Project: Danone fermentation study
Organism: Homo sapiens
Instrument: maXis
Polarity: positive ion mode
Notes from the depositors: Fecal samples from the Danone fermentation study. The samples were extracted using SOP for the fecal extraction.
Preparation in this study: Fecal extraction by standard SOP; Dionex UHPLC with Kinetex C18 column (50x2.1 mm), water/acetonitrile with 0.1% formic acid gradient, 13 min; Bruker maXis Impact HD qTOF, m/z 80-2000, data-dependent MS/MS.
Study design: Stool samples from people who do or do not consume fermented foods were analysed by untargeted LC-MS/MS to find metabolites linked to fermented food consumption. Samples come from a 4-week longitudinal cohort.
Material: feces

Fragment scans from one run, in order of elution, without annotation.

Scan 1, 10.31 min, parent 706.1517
158.9648;707  226.9520;2824  362.9241;428  365.1372;1030  430.9168;1225  686.1124;323  686.8062;9999  687.1387;9760  687.4751;5639  687.8072;2488  688.1420;570  688.4836;334  704.4769;611  706.1552;2182

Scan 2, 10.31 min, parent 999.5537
226.9534;654  337.1055;9999  338.1094;2108  685.4402;1632  686.4400;975

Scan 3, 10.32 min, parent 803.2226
117.0924;82  136.1119;118  175.1343;79  226.9505;199  362.9271;155  430.9187;233  467.3109;65  496.3329;83  498.9003;158  679.4652;75  686.8100;120  687.1398;78  783.5484;62  783.8704;126  784.5514;87  795.5345;73  795.8895;65  800.5335;86  801.2292;227  801.5689;332  801.6902;95  803.2241;9999

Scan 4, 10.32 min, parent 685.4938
247.8286;3965  325.2200;6124  331.2105;4411  389.2498;8279  438.2896;6917  447.2952;5680  467.8148;4982  503.3177;4030  505.3347;7297  563.3804;9232  621.4196;9999  622.4290;4948  679.4664;8378  680.4602;5745

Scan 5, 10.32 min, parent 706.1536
90.9737;325  158.9666;758  226.9522;1935  362.9240;401  365.1339;1095  430.9144;1518  686.1381;352  686.8057;9999  687.0371;311  687.1387;9789  687.4753;5732  687.8111;1981  688.1382;604  704.4702;619  706.1501;3527

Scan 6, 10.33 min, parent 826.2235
158.9657;470  165.1155;538  200.9550;461  226.9539;2306  352.8995;478  387.2415;410  556.8643;324  686.8000;495  687.1429;632  687.4723;862  784.2097;376  799.5805;376  802.2005;623  802.5295;691  802.8836;7944  803.0818;410  803.1398;683  803.2214;9999  803.3576;324  803.5580;8725  803.6605;359  803.8961;4585  804.1982;418  804.2382;768  804.5695;538  804.9102;598  821.8932;1059  822.2202;341  822.5667;1477  822.8956;615  823.3890;324  823.5364;991  823.5911;453  823.7361;529  823.9155;495  824.5258;324

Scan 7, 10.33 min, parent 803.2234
99.0820;66  158.9650;56  226.9517;357  362.9262;136  389.2549;66  430.9155;147  467.3176;61  498.9004;78  525.3565;71  680.4733;56  687.1367;55  783.5362;81  783.8724;89  795.5591;104  797.9770;59  799.5633;76  800.0203;70  801.2310;227  801.5782;316  803.2234;9999

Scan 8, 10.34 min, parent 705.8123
158.9640;788  226.9522;2478  362.9239;485  365.1350;887  430.9114;911  498.9036;406  686.8054;8793  687.1395;9999  687.4747;5869  687.8050;2605  688.1426;788  705.8143;3945

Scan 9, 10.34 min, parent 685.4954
186.1271;4731  197.1184;3942  226.9510;3911  247.8277;3942  305.8705;3911  331.2115;3848  389.2476;7253  409.2692;3879  438.2920;7632  447.2943;4447  467.3086;6812  563.3826;4037  564.3888;3879  612.4139;3942  621.4187;7695  622.4132;3658  679.4600;9999  679.8179;3753  680.4628;4321

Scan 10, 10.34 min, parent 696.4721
129.9911;393  158.9625;478  216.9225;499  226.9510;2208  311.3099;393  313.2032;552  337.1156;361  344.8939;371  371.2439;382  387.2328;361  430.9145;669  436.2730;393  445.2784;435  680.7191;594  680.9517;393  682.8516;414  691.1763;393  692.4604;435  692.6208;679  692.8108;594  693.4479;785  694.4714;371  694.6269;488  696.4683;9999

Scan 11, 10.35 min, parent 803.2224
90.9771;64  226.9521;326  325.2194;59  362.9389;68  430.9162;131  496.8319;51  498.9061;151  525.3444;54  566.8939;97  687.1409;57  687.4651;56  737.5097;57  783.8832;79  795.5586;89  795.9023;78  800.8998;73  801.2356;213  801.5774;379  803.2245;9999

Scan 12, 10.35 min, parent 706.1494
158.9630;909  226.9536;2514  362.9292;989  365.1381;986  430.9158;1389  498.8989;354  686.8055;9999  687.1412;8153  687.4750;5703  687.8134;1941  688.1420;378  704.4778;788  706.1481;6987

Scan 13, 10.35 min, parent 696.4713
90.9798;679  158.9654;845  213.1064;548  215.1455;619  216.9188;428  226.9530;3642  243.9335;488  244.1667;476  267.1717;417  311.3039;405  387.2368;405  408.7661;726  420.8791;405  430.8848;548  524.3355;452  558.8706;488  607.9283;583  622.4969;452  673.0273;428  677.4380;405  680.7197;810  681.1479;428  681.2443;488  692.4650;536  692.8049;417  693.4357;774  693.4644;976  694.4672;536  694.5111;762  694.8791;428  696.4745;9999

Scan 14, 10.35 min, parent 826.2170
164.1430;386  226.9510;852  268.9755;341  686.4380;369  686.8055;312  687.1281;335  802.5414;477  802.8887;9999  803.2233;7470  803.5587;6127  803.8919;4065  804.2375;1272  804.5552;324  822.2240;755  822.5639;1413  822.8955;335  823.5623;715  824.5385;398

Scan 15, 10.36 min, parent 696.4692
90.9805;518  117.0938;463  158.9624;759  226.9506;2617  311.2930;361  344.9262;370  362.9281;620  389.2477;388  408.2624;536  409.2790;370  420.8931;398  422.8789;611  438.2784;361  554.3672;388  678.7014;342  679.4525;472  680.4571;388  680.7164;675  692.4409;361  693.4709;1711  694.8367;518  696.4692;9999

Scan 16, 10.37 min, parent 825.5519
200.9546;376  226.9520;1227  802.1942;482  802.8892;6235  803.2230;9999  803.3817;423  803.5586;7450  803.8905;3235  804.2272;1897  804.5681;593  821.5269;569  821.5693;787  821.8877;1791  822.0411;346  822.2344;1538  822.5602;1057  822.8817;352  823.2164;317  823.5414;1092  823.6899;311  823.9050;487  825.5500;346

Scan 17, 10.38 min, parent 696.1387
90.9786;372  117.0950;363  156.9453;321  158.9676;330  175.1325;735  200.9536;473  216.9264;549  226.9506;2113  247.8281;330  305.8748;363  341.2074;313  352.8997;372  353.0585;347  362.9291;617  398.2726;338  420.8802;938  438.2924;330  495.3346;372  496.8374;380  638.2372;380  676.1199;330  679.4601;423  692.4612;1031  692.8022;735  693.0950;414  693.4805;854  693.6339;330  696.1387;9999

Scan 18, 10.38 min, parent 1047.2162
158.9642;690  200.9538;431  226.1236;287  226.9527;2059  227.9612;776  235.9089;335  362.9325;833  381.1321;393  430.9240;1407  456.8361;326  462.8413;316  498.9049;489  505.3416;316  526.3380;297  566.8989;766  634.8764;479  708.0452;307  770.8506;431  787.8547;326  838.8389;297  999.2719;316  1018.5829;489  1018.7150;1474  1019.2205;2654  1019.4052;307  1019.7285;1130  1020.2132;536  1023.7004;364  1024.1873;421  1025.2303;297  1041.4100;316  1043.2054;307  1044.3527;316  1044.7554;345  1045.2870;613  1047.2192;9999

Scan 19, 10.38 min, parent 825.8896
90.9789;419  226.9559;864  352.8999;337  686.8072;355  802.5478;705  802.8912;8031  803.1340;425  803.2267;9999  803.5584;5561  803.7766;343  803.8925;2900  804.2315;1396  804.5616;457  804.5925;444  804.8201;330  804.8921;305  821.5734;584  821.8938;1898  822.0439;666  822.2277;2007  822.5618;1251  822.8967;978  823.2330;406  823.5486;495  823.6978;508

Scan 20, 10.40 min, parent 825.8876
158.9667;539  226.9540;545  227.9529;308  559.5421;301  686.4469;321  687.1420;301  802.1242;507  802.5486;539  802.8891;7509  803.2247;9999  803.5611;6664  803.7113;327  803.7383;334  803.8947;3899  804.1002;327  804.1671;430  804.2227;1789  804.5661;987  810.8944;301  821.5609;468  821.8885;2444  822.2391;2116  822.4943;539  822.5676;1597  822.8934;526  823.2599;487  823.5410;949  823.6903;340

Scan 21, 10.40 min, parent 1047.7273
90.9776;227  117.0950;235  129.9893;250  158.9648;750  200.9547;356  217.9887;258  226.9526;1614  230.9885;311  244.0313;220  255.1703;303  269.8688;386  297.9883;477  336.9316;379  363.9190;371  382.0105;250  383.2838;303  430.9135;545  577.0231;250  662.6016;265  686.3376;280  702.9073;288  713.0219;258  800.0640;242  839.8421;439  995.2151;235  1018.1872;265  1018.7157;3318  1019.2133;1500  1019.7070;674  1023.7224;629  1024.1951;637  1024.6891;295  1044.7334;515  1045.7266;242  1046.0769;258  1047.7256;9999

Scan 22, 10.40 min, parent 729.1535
158.9695;350  226.9502;751  685.3282;331  685.4381;9999  686.4451;4079  686.8271;317  687.1338;392  687.4430;1395  705.4772;2066  705.8121;1913  706.1497;3337  706.4949;2347  706.8228;2281  707.1563;485  707.5101;359  725.4848;350  725.8174;490  727.4778;2641

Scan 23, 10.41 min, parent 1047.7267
158.9657;603  226.9534;1081  228.9595;216  294.9389;375  362.9253;262  383.2929;239  421.1928;188  430.9049;336  437.1885;319  494.9600;210  498.9062;307  567.9254;188  669.4095;290  770.8527;205  857.5902;199  871.7326;193  917.1832;205  1017.6920;284  1018.2007;353  1018.7053;1371  1019.2119;790  1019.7128;734  1023.7072;250  1024.1821;210  1024.7036;495  1025.2057;262  1043.2816;210  1044.1823;250  1044.2395;540  1044.7465;267  1045.2214;381  1045.4709;267  1045.7175;353  1045.7695;404  1046.1815;336  1047.7225;9999

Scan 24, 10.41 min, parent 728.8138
158.9616;355  226.9553;337  320.8613;321  369.2435;327  430.9153;321  685.4390;9999  686.4404;3825  686.8076;625  687.1526;343  687.4535;1666  698.4596;349  705.4757;1947  705.8052;1778  706.0710;371  706.1543;3217  706.4881;4423  706.7649;343  706.8232;2459  707.1071;332  707.1611;776  707.4949;535  707.8240;501  725.1662;523  725.5042;1092  726.1813;304

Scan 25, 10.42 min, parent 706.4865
87.0451;106  158.9657;227  226.9494;516  298.9778;105  362.9291;135  365.1392;285  366.1386;143  430.9145;418  438.7889;105  505.3328;137  561.3554;106  563.3715;106  566.8833;112  686.8004;1063  686.8740;106  687.1366;846  687.2522;100  687.4789;504  687.8104;310  692.6560;108  698.8224;141  703.8274;120  704.1589;108  704.4796;283  704.5687;114  704.8356;135  704.9189;123  704.9717;171  706.4875;9999

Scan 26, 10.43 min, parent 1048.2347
226.9534;725  430.9135;456  1017.6835;299  1018.6989;648  1019.2202;520  1019.7232;572  1023.7010;593  1024.2000;555  1044.7152;273  1045.2233;324  1045.7256;328  1045.7848;299  1046.0466;247  1046.2670;337  1046.7103;7504  1048.2299;9999

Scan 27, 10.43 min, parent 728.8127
158.9648;430  226.9508;696  685.3331;306  685.4366;9999  686.4431;4504  686.8087;306  687.1198;371  687.4447;1354  691.1607;332  698.4670;410  705.4681;2474  705.8057;2090  706.1509;7870  706.4869;6410  706.8165;4062  707.0224;306  707.1577;2688  707.4863;729  725.1513;326  725.5032;944  725.8311;391  726.1718;540  726.4672;352  726.8309;371

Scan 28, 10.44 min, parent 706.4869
87.0440;112  158.9644;218  226.9511;816  247.8279;118  362.9273;196  365.1363;303  366.1516;112  380.2517;91  389.2516;122  430.9143;214  525.3579;124  679.4662;96  686.8065;705  687.1402;624  687.4706;224  687.8154;153  704.1564;124  704.4798;226  704.8403;178  706.4879;9999

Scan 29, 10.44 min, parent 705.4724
87.0456;435  158.9644;789  226.9521;2428  227.9539;244  325.2299;274  362.9280;591  365.1361;934  380.2536;251  409.2722;346  430.9146;1415  498.9070;389  505.3340;277  566.8956;350  621.4244;264  686.8083;1346  687.1401;986  687.4717;765  687.8162;261  703.8206;261  705.4740;9999

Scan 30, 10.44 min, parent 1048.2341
226.9538;379  294.9389;166  430.9172;210  498.8969;237  1019.7387;245  1023.7015;373  1024.1976;423  1024.6963;381  1025.2092;222  1044.6953;169  1045.2512;296  1045.7605;308  1046.2372;207  1046.7108;5371  1048.2327;9999

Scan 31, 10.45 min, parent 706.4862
87.0448;65  158.9650;98  226.9522;252  233.1743;62  247.8315;83  306.2112;59  325.2224;78  362.9285;144  365.1380;220  366.1380;93  430.9180;191  431.9163;67  498.9026;64  505.3285;61  686.8072;274  687.1380;355  687.4862;191  699.4943;71  703.8277;60  704.1553;100  704.4881;244  704.8432;105  706.4871;9999

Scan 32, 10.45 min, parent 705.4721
158.9649;746  200.9526;276  226.9525;2823  325.2194;386  362.9296;669  365.1376;752  430.9158;1389  438.2910;286  498.8997;286  505.3404;430  583.3979;306  621.4182;420  686.8046;1728  687.1339;1042  687.4785;789  687.8135;356  703.8105;496  705.4752;9999

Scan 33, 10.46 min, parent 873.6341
226.9509;1488  337.1040;649  430.9160;326  559.5189;9999  560.5227;4155  561.5288;877

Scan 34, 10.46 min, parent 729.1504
158.9642;889  226.9535;499  685.4379;6899  686.4412;3642  686.7955;419  687.4624;991  704.9603;385  705.4683;2312  705.6567;419  705.8028;2522  706.1516;7319  706.4871;9999  706.8255;5410  707.1602;2697  707.4901;1127  707.8254;657  725.4810;567  725.8392;583  726.0900;334  727.4817;1892

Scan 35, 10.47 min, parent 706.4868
81.0338;76  117.0931;78  226.9519;239  247.8311;57  362.9289;148  365.1366;207  430.9124;190  431.9248;54  438.2895;72  445.2803;50  498.9048;60  503.3178;53  545.3656;67  679.4603;103  686.8061;208  687.1422;168  687.4778;118  699.1462;55  703.8230;57  704.1613;54  704.4880;131  704.8327;187  704.9760;88  706.4865;9999

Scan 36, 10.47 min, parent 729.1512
87.0449;404  226.9504;1506  307.7176;485  430.9191;345  460.9257;301  685.4380;9501  686.4377;4284  687.4499;1183  705.4728;3357  705.8109;2365  706.1555;9184  706.3723;558  706.4899;9999  706.5555;875  706.8228;6860  707.0591;397  707.1613;4055  707.4905;1638  707.8237;330  710.6207;411  717.0215;330  725.3986;389  725.4933;382  725.8221;735  726.1688;566  726.4837;382  727.4749;3423

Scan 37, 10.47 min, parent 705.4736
158.9645;528  226.9530;2544  362.9271;682  365.1345;700  430.9171;1464  447.2958;607  467.3159;521  496.3325;525  563.3739;391  583.3911;398  621.4267;480  679.4553;621  686.8051;634  687.1464;696  705.4719;9999

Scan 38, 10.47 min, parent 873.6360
226.9491;1274  337.1047;626  430.9144;406  559.5193;9999  560.5219;3942  561.5202;662  566.8892;313  870.5951;436

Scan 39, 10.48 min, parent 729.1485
226.9542;457  685.4404;4521  686.4419;1985  687.4460;514  705.4687;1332  705.8051;1839  706.1517;9999  706.4092;472  706.4869;8334  706.8232;6166  707.1594;2375  707.4882;759  707.8174;454  725.4928;666  725.8361;457  727.4819;1204

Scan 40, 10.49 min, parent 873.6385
226.9516;1400  337.1048;454  362.9265;883  430.9150;567  559.5191;9999  560.5240;2291  561.5294;500  566.8900;646  870.5970;375
